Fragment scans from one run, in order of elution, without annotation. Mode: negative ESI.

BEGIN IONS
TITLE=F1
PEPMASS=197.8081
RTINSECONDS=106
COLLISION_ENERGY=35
78.959 3
160.842 37
162.839 100
197.808 42
END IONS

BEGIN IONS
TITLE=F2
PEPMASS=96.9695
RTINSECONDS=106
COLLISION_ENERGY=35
78.959 100
79.957 46
END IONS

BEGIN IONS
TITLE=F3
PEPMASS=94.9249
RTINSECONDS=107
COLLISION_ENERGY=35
67.030 36
75.892 18
94.925 100
END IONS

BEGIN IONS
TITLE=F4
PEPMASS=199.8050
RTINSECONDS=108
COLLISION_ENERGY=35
62.964 10
78.959 2
80.974 6
162.839 100
164.836 92
199.805 54
END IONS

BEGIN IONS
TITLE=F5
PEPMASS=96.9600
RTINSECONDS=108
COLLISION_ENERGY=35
78.959 91
79.957 45
96.960 100
END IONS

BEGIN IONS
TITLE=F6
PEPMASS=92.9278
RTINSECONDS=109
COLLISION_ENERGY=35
51.079 19
58.469 15
66.610 16
70.826 17
74.950 19
78.324 18
90.573 19
92.928 100
END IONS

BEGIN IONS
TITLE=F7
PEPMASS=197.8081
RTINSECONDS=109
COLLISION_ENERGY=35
78.959 3
160.842 36
162.839 100
197.808 40
END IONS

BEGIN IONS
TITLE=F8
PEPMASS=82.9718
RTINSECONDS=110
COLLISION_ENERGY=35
50.496 87
53.004 77
56.671 78
59.558 79
61.755 100
62.453 89
74.240 85
80.963 93
END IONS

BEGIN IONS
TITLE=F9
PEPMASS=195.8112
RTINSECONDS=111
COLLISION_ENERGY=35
128.035 4
158.846 2
160.842 100
195.811 30
END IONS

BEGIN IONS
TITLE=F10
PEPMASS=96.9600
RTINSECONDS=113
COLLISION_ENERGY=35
78.959 81
79.957 46
96.960 100
END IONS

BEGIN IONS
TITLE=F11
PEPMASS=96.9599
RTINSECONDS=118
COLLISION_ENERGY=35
78.959 78
79.957 46
96.960 100
END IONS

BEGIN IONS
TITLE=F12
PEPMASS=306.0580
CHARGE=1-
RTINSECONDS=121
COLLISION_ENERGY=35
61.988 100
173.533 1
173.542 2
END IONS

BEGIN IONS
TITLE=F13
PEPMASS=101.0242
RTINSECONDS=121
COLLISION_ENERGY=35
68.038 95
68.040 98
78.023 100
80.043 96
END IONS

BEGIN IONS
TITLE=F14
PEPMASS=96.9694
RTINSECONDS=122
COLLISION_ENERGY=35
78.959 100
79.957 65
END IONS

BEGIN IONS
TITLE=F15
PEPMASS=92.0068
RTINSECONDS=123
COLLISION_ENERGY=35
51.132 93
54.504 90
64.459 89
71.050 100
73.669 98
END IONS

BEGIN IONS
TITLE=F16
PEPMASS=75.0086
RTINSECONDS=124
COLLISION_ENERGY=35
72.993 6
75.008 100
END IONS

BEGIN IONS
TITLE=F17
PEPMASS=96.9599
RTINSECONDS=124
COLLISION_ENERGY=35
78.959 71
79.957 45
96.960 100
END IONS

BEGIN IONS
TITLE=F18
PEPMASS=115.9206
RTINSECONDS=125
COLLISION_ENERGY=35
53.906 6
71.014 100
74.024 7
99.926 33
115.920 19
END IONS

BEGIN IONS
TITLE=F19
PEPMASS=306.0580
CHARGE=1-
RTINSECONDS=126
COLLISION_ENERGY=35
61.988 100
98.001 2
END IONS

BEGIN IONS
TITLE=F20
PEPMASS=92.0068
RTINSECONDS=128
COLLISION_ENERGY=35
58.968 88
67.951 91
79.077 100
86.017 93
END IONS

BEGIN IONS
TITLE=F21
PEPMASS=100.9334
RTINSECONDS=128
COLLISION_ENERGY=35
57.034 100
63.937 70
74.064 62
98.070 75
END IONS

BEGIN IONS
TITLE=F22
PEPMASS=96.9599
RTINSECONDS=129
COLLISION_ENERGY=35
78.959 61
79.957 44
96.960 100
END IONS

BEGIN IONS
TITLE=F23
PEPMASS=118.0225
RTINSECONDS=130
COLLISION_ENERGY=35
73.029 100
74.033 21
87.941 1
99.009 5
100.012 2
100.926 24
118.022 5
END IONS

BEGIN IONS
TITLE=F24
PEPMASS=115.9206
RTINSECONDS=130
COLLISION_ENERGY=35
56.905 4
71.014 100
72.017 9
97.931 8
99.925 25
115.920 12
END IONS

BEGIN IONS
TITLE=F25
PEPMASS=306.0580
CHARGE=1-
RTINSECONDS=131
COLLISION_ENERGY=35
61.988 100
98.001 2
END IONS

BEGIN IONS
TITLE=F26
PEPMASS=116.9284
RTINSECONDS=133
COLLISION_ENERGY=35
73.029 100
99.008 7
99.925 30
116.928 26
END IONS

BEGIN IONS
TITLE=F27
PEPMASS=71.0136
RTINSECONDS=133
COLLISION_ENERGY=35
52.321 72
71.014 100
END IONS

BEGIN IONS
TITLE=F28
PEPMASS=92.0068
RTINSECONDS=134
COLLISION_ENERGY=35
52.938 70
72.993 100
83.892 83
88.079 76
END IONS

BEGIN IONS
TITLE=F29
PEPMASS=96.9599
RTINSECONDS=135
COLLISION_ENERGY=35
78.959 54
79.957 44
96.960 100
END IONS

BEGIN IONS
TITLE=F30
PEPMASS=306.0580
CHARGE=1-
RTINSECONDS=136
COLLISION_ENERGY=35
61.988 100
98.001 2
END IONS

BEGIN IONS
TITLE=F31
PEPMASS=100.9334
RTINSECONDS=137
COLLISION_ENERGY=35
53.252 74
57.034 100
57.747 72
67.547 72
68.473 75
69.640 67
76.419 77
78.651 78
88.892 87
END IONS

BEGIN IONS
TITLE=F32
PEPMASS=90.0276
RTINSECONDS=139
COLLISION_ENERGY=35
57.036 14
71.014 21
90.028 100
END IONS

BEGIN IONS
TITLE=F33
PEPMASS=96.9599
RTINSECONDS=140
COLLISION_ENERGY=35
78.959 55
79.957 49
96.960 100
END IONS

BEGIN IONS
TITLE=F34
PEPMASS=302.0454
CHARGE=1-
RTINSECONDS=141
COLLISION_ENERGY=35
57.975 100
151.026 4
END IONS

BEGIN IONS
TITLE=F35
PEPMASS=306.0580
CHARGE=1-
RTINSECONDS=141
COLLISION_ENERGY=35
61.988 100
173.538 3
END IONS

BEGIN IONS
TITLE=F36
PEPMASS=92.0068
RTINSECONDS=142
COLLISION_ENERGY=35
53.161 87
61.865 85
67.542 83
73.397 94
75.134 100
79.113 89
81.446 100
88.448 86
90.179 74
END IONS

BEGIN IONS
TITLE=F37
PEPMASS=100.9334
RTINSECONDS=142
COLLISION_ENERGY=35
52.619 70
55.084 72
57.034 94
58.813 80
71.179 78
71.540 70
75.651 73
77.181 81
90.172 100
END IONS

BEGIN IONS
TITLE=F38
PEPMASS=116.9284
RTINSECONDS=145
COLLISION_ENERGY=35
71.050 1
73.029 100
99.008 7
99.925 91
116.928 82
END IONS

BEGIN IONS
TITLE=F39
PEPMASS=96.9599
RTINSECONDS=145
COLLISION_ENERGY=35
78.959 49
79.957 43
96.960 100
END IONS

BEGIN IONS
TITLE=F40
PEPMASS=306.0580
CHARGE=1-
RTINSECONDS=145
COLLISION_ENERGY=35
61.988 100
173.537 2
END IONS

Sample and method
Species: Homo sapiens
Instrument: Thermo Fusion Tribrid Orbitrap
Clinical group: ulcerative colitis
Treatment: before FMT-AID
Material: colon biopsy
Sample: factor: Pre-FMT; sample source: Biopsy; chromatography: Reversed phase; ACQUITY UPLC CSH C18 (100 x 1 mm, 1.7 um)
Project: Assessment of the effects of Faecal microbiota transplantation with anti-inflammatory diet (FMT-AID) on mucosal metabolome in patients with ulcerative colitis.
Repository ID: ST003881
